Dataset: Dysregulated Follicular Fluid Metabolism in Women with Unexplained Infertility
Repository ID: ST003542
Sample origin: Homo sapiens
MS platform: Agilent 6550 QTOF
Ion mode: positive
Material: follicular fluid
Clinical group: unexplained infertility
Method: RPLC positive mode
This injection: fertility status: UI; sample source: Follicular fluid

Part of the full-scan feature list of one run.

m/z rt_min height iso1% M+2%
181.010 0.28 6.8e2 - -
362.697 0.28 3.7e2 - -
214.072 0.35 5.2e2 - -
117.990 0.35 4.6e2 - -
146.059 0.36 1.3e3 - -
159.065 0.36 6.0e2 - -
211.128 0.36 4.7e2 - -
181.984 0.36 3.7e2 - -
136.038 0.40 8.9e2 - -
156.099 0.40 5.6e2 - -
127.109 0.40 3.7e2 - -
279.073 0.40 3.6e2 - -
181.013 0.42 7.3e2 - -
143.956 0.42 4.7e2 - -
241.952 0.42 4.0e2 - -
165.052 0.43 7.8e2 - -
195.098 0.43 7.1e2 - -
157.969 0.43 4.6e2 - -
131.012 0.43 4.4e2 - -
163.071 0.45 8.3e2 - -
182.077 0.45 5.2e2 - -
231.083 0.45 4.3e2 - -
190.042 0.45 3.7e2 - -
208.982 0.45 3.7e2 - -
428.669 0.45 3.3e2 - -
163.113 0.49 4.6e2 - -
146.977 0.49 4.0e2 - -
184.983 0.49 3.9e2 - -
275.976 0.49 3.8e2 - -
101.992 0.49 3.6e2 - -
138.961 0.49 3.3e2 - -
253.103 0.54 5.0e2 - -
227.013 0.54 4.7e2 - -
328.954 0.54 3.5e2 - -
255.103 0.54 3.4e2 - -
366.368 0.54 3.1e2 - -
172.014 0.58 1.6e3 - -
165.016 0.58 6.0e2 - -
159.076 0.58 6.0e2 - -
188.087 0.58 5.1e2 - -
326.957 0.58 3.5e2 - -
221.111 0.60 6.6e2 - -
164.049 0.60 5.5e2 - -
237.064 0.60 4.0e2 - -
223.129 0.60 3.8e2 - -
521.505 0.60 3.6e2 - -
312.322 0.60 3.4e2 - -
117.952 0.60 3.0e2 - -
250.981 0.61 5.6e2 - -
129.064 0.61 5.0e2 - -
103.052 0.61 3.7e2 - -
334.907 0.61 3.2e2 - -
249.106 0.61 2.8e2 - -
227.073 0.63 7.4e2 - -
131.050 0.63 6.1e2 - -
203.046 0.63 4.0e2 - -
312.771 0.63 2.9e2 - -
120.086 0.65 8.5e2 - -
310.756 0.65 8.2e2 - -
174.072 0.65 5.8e2 - -
101.031 0.65 5.0e2 - -
214.071 0.65 4.2e2 - -
249.978 0.65 3.8e2 - -
284.932 0.65 3.6e2 - -
383.325 0.65 3.6e2 - -
340.352 0.65 3.3e2 - -
114.054 0.66 8.0e2 - -
136.993 0.66 4.2e2 - -
213.069 0.66 3.6e2 - -
233.112 0.72 4.5e2 - -
238.093 0.72 3.7e2 - -
362.695 0.72 3.0e2 - -
195.133 0.74 7.2e2 - -
171.060 0.74 6.0e2 - -
178.103 0.74 4.1e2 - -
154.130 0.74 2.9e2 - -
215.086 0.75 7.1e2 - -
201.098 0.75 6.0e2 - -
202.103 0.75 3.2e2 - -
544.584 0.75 3.1e2 - -
207.134 0.75 3.0e2 - -
184.095 0.75 3.0e2 - -
148.094 0.79 5.3e2 - -
155.104 0.79 4.8e2 - -
189.067 0.79 4.3e2 - -
484.630 0.79 3.6e2 - -
418.655 0.79 3.5e2 - -
282.078 0.83 4.8e2 - -
102.126 0.83 4.1e2 - -
293.240 0.83 4.0e2 - -
230.171 0.87 4.3e2 - -
301.963 0.87 3.9e2 - -
360.865 0.87 3.8e2 - -
265.056 0.93 4.3e2 - -
297.238 0.93 3.3e2 - -
139.986 1.01 1.6e4 - -
233.075 1.01 1.3e4 - -
156.031 1.01 1.3e4 - -
154.987 1.01 8.0e3 - -
215.055 1.01 4.0e3 - -
259.081 1.01 2.7e3 - -
178.990 1.01 9.0e2 - -
206.099 1.09 5.6e3 - -
219.023 1.09 4.6e3 - -
150.088 1.15 1.7e4 - -
127.071 1.15 1.5e4 - -
217.065 1.15 1.1e4 - -
126.052 1.15 2.0e3 - -
268.100 1.15 1.1e3 - -
299.040 1.22 1.5e4 - -
145.131 1.22 1.0e4 - -
269.086 1.22 1.0e4 18 -
156.074 1.22 8.8e3 - -
152.020 1.22 7.2e3 - -
341.024 1.22 7.0e3 - -
147.074 1.22 6.6e3 16 -
232.072 1.22 6.5e3 - -
110.069 1.22 6.0e3 - -
229.151 1.22 5.1e3 - -
126.126 1.22 4.5e3 - -
113.070 1.22 4.2e3 - -
249.103 1.22 4.1e3 - -
164.927 1.22 3.8e3 - -
262.125 1.22 3.8e3 - -
182.078 1.22 3.5e3 - -
159.024 1.22 3.2e3 - -
291.069 1.22 3.1e3 - -
194.019 1.22 2.7e3 - -
147.111 1.22 2.5e3 - -
280.135 1.22 2.4e3 - -
245.096 1.22 2.2e3 - -
229.065 1.22 1.9e3 - -
181.022 1.22 1.5e3 - -
215.013 1.22 1.5e3 - -
165.051 1.22 1.1e3 - -
213.071 1.22 1.0e3 - -
160.051 1.28 1.7e4 9 -
137.044 1.28 1.2e4 - -
271.111 1.28 1.1e4 - -
258.166 1.28 9.9e3 - -
249.057 1.28 9.8e3 - -
227.076 1.28 7.9e3 - -
185.113 1.28 7.1e3 - -
157.045 1.28 6.5e3 - -
289.244 1.28 5.9e3 - -
150.056 1.28 5.7e3 - -
133.030 1.28 4.3e3 - -
171.060 1.28 4.1e3 - -
329.152 1.28 3.4e3 - -
171.110 1.28 2.7e3 - -
211.091 1.28 2.4e3 - -
199.055 1.28 2.0e3 - -
171.095 1.28 2.0e3 - -
307.110 1.28 1.7e3 - -
206.020 1.28 1.7e3 - -
245.219 1.28 1.5e3 - -
142.946 1.28 1.3e3 - -
289.098 1.28 7.9e2 - -
212.128 1.28 7.8e2 - -
205.094 1.37 1.5e4 - -
146.090 1.37 1.5e4 - -
321.126 1.37 1.3e4 - -
118.063 1.37 1.2e4 - -
174.146 1.37 8.8e3 - -
121.039 1.37 8.3e3 - -
129.064 1.37 7.8e3 - -
157.080 1.37 7.3e3 - -
142.120 1.37 4.9e3 - -
276.140 1.37 3.7e3 - -
231.081 1.37 3.6e3 - -
269.027 1.37 3.5e3 - -
154.093 1.37 3.4e3 - -
337.119 1.37 3.3e3 - -
170.057 1.37 3.1e3 - -
149.058 1.37 2.7e3 - -
102.050 1.37 2.7e3 - -
261.126 1.37 2.6e3 - -
225.107 1.37 2.3e3 - -
213.109 1.37 2.2e3 - -
116.999 1.37 1.9e3 - -
255.081 1.37 1.9e3 - -
310.125 1.37 1.7e3 - -
145.030 1.37 1.6e3 - -
277.100 1.37 1.4e3 - -
285.127 1.37 1.4e3 - -
328.171 1.37 1.2e3 - -
335.092 1.37 1.2e3 - -
335.007 1.37 1.2e3 - -
253.102 1.37 1.1e3 - -
286.129 1.37 8.5e2 - -
112.074 1.43 1.6e4 - -
129.100 1.43 1.3e4 - -
170.088 1.43 1.2e4 - -
152.068 1.43 9.8e3 - -
144.078 1.43 7.3e3 - -
222.109 1.43 5.7e3 - -
104.068 1.43 5.5e3 - -
125.984 1.43 3.7e3 - -
151.059 1.43 3.3e3 - -
183.060 1.43 3.1e3 - -
